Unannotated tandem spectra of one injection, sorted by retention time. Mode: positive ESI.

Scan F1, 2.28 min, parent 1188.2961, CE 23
{149.023|12 157.100|6 193.049|70 237.076|43 385.092|57 429.118|50 577.133|61 599.116|100 600.119|38 621.160|33 643.143|11 769.174|48 813.204|20 961.214|39 971.233|8 1005.250|17 1029.609|7 1153.258|37}

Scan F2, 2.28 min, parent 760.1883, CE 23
{193.050|100 202.089|23 281.051|37 299.061|97 301.060|42 355.069|44 357.068|30 359.028|26 361.027|24 385.092|51 416.038|27 429.089|28 430.089|34 431.087|49 503.106|28 504.106|23 505.106|60 577.134|45}

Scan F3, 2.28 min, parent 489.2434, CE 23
{51.985|1 144.980|1 187.911|1 202.089|2 346.690|1 400.987|1 450.545|1 489.245|100}

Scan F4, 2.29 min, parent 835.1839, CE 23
{108.147|11 202.089|13 258.836|13 355.070|20 357.069|16 490.456|15 547.870|14 559.845|13 599.116|100 613.721|12 694.214|12 779.544|14 835.181|98}

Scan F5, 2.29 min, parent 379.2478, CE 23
{113.843|4 117.133|4 120.893|4 132.849|4 137.067|5 137.869|4 202.089|7 219.174|11 244.076|5 247.992|4 323.185|51 346.974|35 347.974|7 379.247|100}

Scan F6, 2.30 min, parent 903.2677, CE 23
{141.163|20 210.758|20 327.142|64 577.177|20 599.116|100 600.120|27 765.972|17}

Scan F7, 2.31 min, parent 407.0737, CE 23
{407.074|100}

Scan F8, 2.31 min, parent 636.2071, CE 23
{124.950|59 184.073|100 214.830|54 255.798|56 481.016|67}

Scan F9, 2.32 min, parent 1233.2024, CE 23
{193.050|7 237.076|12 385.093|7 429.119|10 430.120|4 599.116|100 600.118|11 621.159|10 622.163|6 657.078|10 813.203|6 1006.249|7 1154.264|4 1198.294|6}

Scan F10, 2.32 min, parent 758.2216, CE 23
{149.045|16 221.084|23 281.052|29 282.052|14 295.103|11 299.062|100 300.063|44 355.070|30 356.071|25 359.029|40 360.029|23 415.037|15 416.039|29 429.088|52 430.088|44 503.109|27 504.106|67 599.115|23}

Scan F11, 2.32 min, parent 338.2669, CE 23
{59.946|1 68.257|1 126.983|1 238.318|1 260.406|1 338.267|100}

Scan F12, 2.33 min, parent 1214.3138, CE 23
{305.939|7 497.039|7 531.139|8 577.133|26 599.116|100 600.118|39 621.162|18 924.517|8}

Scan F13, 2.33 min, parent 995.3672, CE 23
{149.023|13 193.050|100 237.076|56 385.092|89 386.094|9 429.118|54 577.133|62 578.138|10 599.116|31 600.118|15 621.159|48 725.154|11 769.174|63 770.177|10 813.199|36 917.192|13 961.219|81 962.225|19}

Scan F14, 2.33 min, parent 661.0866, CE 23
{82.945|22 123.023|13 178.895|15 264.039|14 284.254|15 503.481|14 539.050|17 563.031|13 634.094|42 661.084|100}

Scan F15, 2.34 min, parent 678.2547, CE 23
{96.910|63 102.127|100 106.991|58 117.074|61 130.944|57 200.963|69 209.007|65 464.939|69 481.488|65 594.307|63 675.367|66}

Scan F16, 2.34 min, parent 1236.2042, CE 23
{599.116|17 600.119|9 661.086|100 662.091|6}

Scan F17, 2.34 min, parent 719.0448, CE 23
{103.075|4 142.939|6 599.115|100}

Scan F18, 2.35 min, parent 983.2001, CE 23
{155.014|5 165.113|4 202.089|7 282.940|5 291.166|5 407.073|53 599.116|100 600.120|9}

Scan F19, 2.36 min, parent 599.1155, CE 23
{599.116|100}

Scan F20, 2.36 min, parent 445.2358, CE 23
{359.028|1 429.120|1 445.237|100}

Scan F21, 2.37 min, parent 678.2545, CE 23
{119.919|68 184.074|85 185.904|75 205.970|67 269.763|67 306.683|72 617.030|75 634.056|100 635.050|86}

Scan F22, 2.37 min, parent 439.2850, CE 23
{310.133|100 311.130|30 424.951|4 439.285|12}

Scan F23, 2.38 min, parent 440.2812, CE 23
{311.130|100 440.281|13}

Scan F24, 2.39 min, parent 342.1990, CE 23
{121.064|34 193.049|78 194.054|88 202.066|42 268.126|100}

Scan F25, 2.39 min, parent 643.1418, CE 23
{643.142|100}

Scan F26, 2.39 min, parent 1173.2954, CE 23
{132.019|9 202.089|15 377.264|10 599.115|100 600.121|15 601.121|12 775.985|10 955.729|9}

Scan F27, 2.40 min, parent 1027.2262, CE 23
{188.883|10 263.089|11 358.822|12 451.101|100 599.116|89 600.121|33 646.319|12 1027.213|17}

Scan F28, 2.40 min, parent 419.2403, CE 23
{419.240|100}

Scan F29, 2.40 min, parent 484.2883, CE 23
{59.049|5 149.060|5 219.175|6 261.221|4 279.232|7 296.259|6 336.130|6 337.126|100 355.137|63 467.264|4 484.284|16}

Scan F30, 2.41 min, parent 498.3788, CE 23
{57.874|93 107.977|97 338.299|100}

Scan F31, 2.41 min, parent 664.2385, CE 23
{89.060|16 105.937|13 193.050|43 202.089|27 237.076|18 577.134|100 621.162|37}

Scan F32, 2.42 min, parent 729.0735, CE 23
{599.116|100}

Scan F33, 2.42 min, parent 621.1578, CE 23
{149.023|2 193.050|8 237.076|2 577.134|14 621.160|100}

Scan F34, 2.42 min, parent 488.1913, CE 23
{212.851|75 218.876|85 243.038|81 312.339|100 421.489|85 471.166|83}

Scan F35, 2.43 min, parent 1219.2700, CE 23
{140.890|10 168.058|9 437.889|10 568.723|11 599.116|100 600.120|45 601.123|11 643.142|81 644.144|95 645.157|49 848.538|10 1142.552|10}

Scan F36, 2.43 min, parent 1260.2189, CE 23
{599.115|100 600.120|22 601.120|6}

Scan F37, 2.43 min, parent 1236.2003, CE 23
{202.089|5 599.116|28 600.121|10 601.122|4 661.086|100 662.089|99 663.094|7}

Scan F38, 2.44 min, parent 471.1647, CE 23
{69.070|6 166.961|1 193.050|14 199.075|4 217.086|5 261.112|4 385.092|3 403.102|28 427.137|2 431.266|1 435.203|2 471.165|100}

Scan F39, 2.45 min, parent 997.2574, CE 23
{193.050|95 194.052|20 237.076|68 299.289|16 385.092|70 386.096|55 429.119|21 577.135|42 578.139|53 599.115|100 600.119|28 621.162|26 622.164|31 770.180|55 814.209|48 818.917|18 918.189|29 962.223|76}

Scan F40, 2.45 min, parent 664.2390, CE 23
{88.978|5 89.060|8 149.023|12 150.982|4 193.050|61 237.075|13 281.102|6 455.881|4 533.109|5 577.134|100 578.137|5 621.160|61}

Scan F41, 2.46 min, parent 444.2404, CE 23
{105.885|1 242.064|2 325.273|2 365.424|1 444.240|100}

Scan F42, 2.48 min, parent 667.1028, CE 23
{90.977|23 193.050|5 318.084|4 579.141|8 599.116|100 600.115|5 623.166|5}

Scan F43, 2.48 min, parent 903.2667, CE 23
{113.139|30 153.024|32 242.736|35 282.905|27 286.214|32 327.142|39 328.151|29 478.841|29 479.230|24 507.547|32 599.118|100}

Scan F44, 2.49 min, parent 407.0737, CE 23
{407.074|100}

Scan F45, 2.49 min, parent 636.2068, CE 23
{92.030|68 195.060|64 219.929|72 230.074|65 258.203|71 274.720|68 307.822|81 373.120|100 512.561|66}

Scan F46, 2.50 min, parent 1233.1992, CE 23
{193.050|5 237.075|9 429.119|6 599.116|100 600.119|13 621.161|8 622.166|5 657.074|14 1006.252|6 1154.263|5}

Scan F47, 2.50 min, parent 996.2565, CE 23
{149.024|7 193.050|91 198.840|7 216.759|6 237.076|44 246.222|7 350.893|10 378.099|7 385.092|100 429.118|48 554.108|8 577.133|59 599.119|24 621.159|43 769.173|60 813.205|25 917.194|10 961.218|51}

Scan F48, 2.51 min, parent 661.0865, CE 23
{82.945|1 589.066|1 633.091|2 661.086|100}

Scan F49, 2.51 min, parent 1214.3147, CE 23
{169.109|9 172.035|9 238.070|8 354.973|9 370.047|7 414.898|8 577.135|12 594.409|10 599.116|100 600.120|21 601.121|12 621.158|26 923.388|8 1032.802|12 1068.220|10}

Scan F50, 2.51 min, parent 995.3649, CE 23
{193.050|88 237.076|39 305.834|20 350.894|30 385.092|87 419.241|37 424.752|18 429.119|40 491.511|17 545.266|18 577.135|60 599.117|100 600.121|30 613.776|18 621.160|35 769.177|71 813.204|19 961.221|72}

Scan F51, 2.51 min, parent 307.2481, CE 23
{55.975|100 160.831|88 210.965|77}

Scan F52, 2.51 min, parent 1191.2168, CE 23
{202.089|16 297.776|8 422.239|8 553.503|10 599.115|100 600.121|31 819.632|9 838.131|10}

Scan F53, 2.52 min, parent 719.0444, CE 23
{142.939|6 599.115|100}

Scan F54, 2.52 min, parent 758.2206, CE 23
{91.921|5 116.063|4 149.045|8 167.056|10 216.126|5 221.085|16 225.043|8 239.095|20 281.051|44 295.102|5 299.062|100 341.020|12 344.974|5 355.070|45 359.028|32 415.037|45 429.089|64 503.107|60}

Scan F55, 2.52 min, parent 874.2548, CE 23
{193.049|7 813.202|6 857.228|100}

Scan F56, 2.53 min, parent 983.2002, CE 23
{110.012|4 207.259|5 315.907|4 319.192|5 407.073|40 424.157|5 599.115|100 600.118|6 900.588|5}

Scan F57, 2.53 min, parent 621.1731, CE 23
{149.023|15 193.050|61 237.076|16 577.134|100}

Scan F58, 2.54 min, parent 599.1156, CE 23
{599.115|100}

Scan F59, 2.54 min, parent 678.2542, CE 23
{133.853|98 259.929|100 369.884|90 399.663|91}

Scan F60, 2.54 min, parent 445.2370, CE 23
{255.714|1 359.028|1 445.237|100}

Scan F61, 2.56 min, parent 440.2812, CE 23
{311.130|100 440.281|13}

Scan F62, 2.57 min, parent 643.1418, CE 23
{643.142|100}

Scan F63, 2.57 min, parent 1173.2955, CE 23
{138.084|8 190.822|8 236.040|8 249.988|9 278.873|8 503.408|10 599.116|100 600.119|33}

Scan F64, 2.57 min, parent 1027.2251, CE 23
{107.893|15 115.105|14 164.919|15 202.065|21 295.208|12 311.781|12 340.984|14 381.308|13 396.767|13 451.102|38 596.732|12 599.115|100 600.121|40 718.926|15 879.610|16 894.622|16}

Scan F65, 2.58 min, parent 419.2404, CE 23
{419.240|100}

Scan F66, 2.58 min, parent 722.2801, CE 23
{102.128|18 207.065|19 372.128|14 403.335|13 455.335|13 556.774|13 599.114|35 600.120|100 619.871|13 683.427|13}

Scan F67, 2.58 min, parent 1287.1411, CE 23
{202.089|4 599.116|100 600.117|20 601.121|8 709.018|10 710.019|13 711.014|79 729.020|6}

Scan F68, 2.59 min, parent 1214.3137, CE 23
{163.858|10 290.077|9 305.922|12 599.115|100 600.119|27 712.195|10 751.567|10 1172.108|13 1198.927|10}

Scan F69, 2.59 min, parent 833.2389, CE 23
{193.049|9 194.053|4 237.075|4 355.070|15 356.071|9 599.116|10 815.214|10 816.211|100}

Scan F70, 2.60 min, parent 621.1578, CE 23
{149.023|2 193.049|8 237.076|2 577.134|14 621.159|100}

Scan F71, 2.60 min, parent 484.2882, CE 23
{59.049|7 73.042|6 149.059|10 198.055|9 279.232|10 296.259|12 310.346|6 325.992|6 337.126|100 355.136|73 389.971|6 484.283|26}

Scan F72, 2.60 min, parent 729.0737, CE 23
{599.116|100 600.119|5}

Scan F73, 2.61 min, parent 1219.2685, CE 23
{599.116|36 600.119|9 643.142|100 644.145|5}

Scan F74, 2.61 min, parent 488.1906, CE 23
{128.929|93 181.082|82 260.855|100 295.272|91}

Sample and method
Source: Homo sapiens
Instrument: Thermo Orbitrap Exploris 240
Study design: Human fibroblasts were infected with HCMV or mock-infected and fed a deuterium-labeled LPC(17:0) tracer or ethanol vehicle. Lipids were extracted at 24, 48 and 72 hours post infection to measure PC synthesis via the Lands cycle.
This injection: strain: HFF-hTERT fibroblasts; time: 24 hours post infection; treatment: mock infection; material: cultured fibroblast cells; chromatography: Reversed phase; Phenomenex Kinetex C18 (100 x 2.1mm,2.6um)
Data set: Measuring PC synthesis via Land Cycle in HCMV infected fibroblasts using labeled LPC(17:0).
